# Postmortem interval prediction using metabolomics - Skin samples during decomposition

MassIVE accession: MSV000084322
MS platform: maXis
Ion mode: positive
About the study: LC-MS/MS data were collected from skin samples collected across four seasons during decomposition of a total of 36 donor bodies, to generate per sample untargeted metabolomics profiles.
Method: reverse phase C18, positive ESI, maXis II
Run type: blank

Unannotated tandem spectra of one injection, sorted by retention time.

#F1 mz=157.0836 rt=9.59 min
ms2 = [(156.0462, 79), (156.1697, 75), (156.9444, 71), (156.9885, 47), (157.0456, 114), (157.0822, 999), (157.1695, 20)]

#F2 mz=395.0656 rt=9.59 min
ms2 = [(80.9488, 114), (83.0649, 73), (121.0986, 64), (185.0120, 44), (277.1494, 94), (335.2000, 75), (337.0237, 71), (337.1055, 999), (338.1134, 337), (338.2792, 38), (339.2922, 25), (355.0343, 33)]

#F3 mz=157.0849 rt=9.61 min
ms2 = [(157.0349, 69), (157.0827, 999), (157.1665, 141)]

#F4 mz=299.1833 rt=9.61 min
ms2 = [(165.0462, 453), (238.1722, 569), (262.0384, 523), (269.8539, 999), (283.2286, 174)]

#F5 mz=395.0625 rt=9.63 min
ms2 = [(80.9488, 137), (101.0621, 125), (107.9682, 106), (195.1058, 139), (196.1203, 87), (217.0821, 108), (251.1240, 76), (259.0771, 65), (301.2068, 82), (337.0016, 53), (337.0331, 241), (337.1059, 999), (337.1566, 42), (338.0086, 44), (338.0746, 131), (338.1157, 359), (339.0827, 51), (339.1348, 141), (355.0553, 55), (363.2127, 85), (377.3145, 72)]

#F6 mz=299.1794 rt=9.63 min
ms2 = [(175.0862, 938), (192.1038, 755), (235.0589, 999), (253.1694, 713), (261.2129, 816), (263.0130, 510), (297.1117, 774)]

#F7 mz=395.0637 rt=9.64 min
ms2 = [(82.9519, 51), (216.9272, 61), (325.0023, 106), (334.3294, 46), (336.8795, 120), (337.0518, 148), (337.1088, 999), (338.1055, 195), (338.1707, 43), (339.1079, 60), (346.9103, 22), (377.3338, 81), (379.3062, 25), (393.2315, 31), (393.3001, 63), (393.3330, 40)]

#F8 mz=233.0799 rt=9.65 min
ms2 = [(204.9502, 84), (233.0777, 999)]

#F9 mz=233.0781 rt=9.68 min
ms2 = [(175.0380, 259), (195.3064, 42), (221.4488, 170), (233.0782, 999)]

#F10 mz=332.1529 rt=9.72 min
ms2 = [(105.0272, 185), (126.0265, 140), (128.0095, 236), (149.0597, 999), (150.0644, 116), (217.0398, 137), (218.0811, 212), (276.0427, 178), (330.1862, 164)]

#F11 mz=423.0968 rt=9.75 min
ms2 = [(180.9885, 480), (217.0461, 338), (237.0051, 142), (237.0371, 315), (293.1169, 142), (294.9369, 123), (312.1281, 211), (324.2173, 58), (337.1045, 131), (365.1345, 999), (366.1421, 280), (367.1924, 280), (392.2417, 46)]

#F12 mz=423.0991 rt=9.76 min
ms2 = [(162.9836, 130), (180.9962, 182), (200.0085, 128), (205.1048, 125), (313.1844, 130), (337.1150, 334), (338.1075, 187), (365.0848, 176), (365.1396, 999), (366.1028, 166), (366.1258, 209), (367.1319, 114), (367.1673, 119), (421.0520, 125), (421.2499, 111)]

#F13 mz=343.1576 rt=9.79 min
ms2 = [(90.9751, 233), (163.0755, 999), (164.0874, 384), (209.1207, 151), (271.1314, 54), (282.2787, 142), (341.2220, 274)]

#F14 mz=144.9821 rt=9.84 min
ms2 = [(103.9553, 121), (105.9535, 12), (121.9669, 999), (122.9629, 20), (123.9612, 47), (131.9311, 13), (131.9616, 84), (144.9813, 737)]

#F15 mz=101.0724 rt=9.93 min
ms2 = [(100.9537, 74), (101.0725, 999)]

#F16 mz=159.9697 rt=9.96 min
ms2 = [(80.9666, 30), (105.9597, 157), (109.9665, 144), (117.9636, 220), (118.9698, 119), (131.9722, 122), (132.9724, 106), (137.9806, 68), (141.9353, 136), (141.9626, 157), (148.9720, 149), (149.9483, 141), (149.9723, 125), (154.9644, 152), (159.9663, 999)]

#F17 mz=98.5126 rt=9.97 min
ms2 = [(87.0045, 999), (89.9575, 214), (96.0129, 333)]

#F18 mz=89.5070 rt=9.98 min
ms2 = [(78.0001, 59), (79.0159, 11), (82.9934, 33), (87.0061, 999), (88.0054, 130)]

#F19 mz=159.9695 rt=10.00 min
ms2 = [(107.9457, 341), (117.9529, 154), (131.9512, 171), (140.9443, 158), (141.9614, 544), (146.1721, 65), (148.9521, 296), (148.9702, 207), (153.9468, 199), (153.9725, 191), (155.9761, 211), (159.9688, 999)]
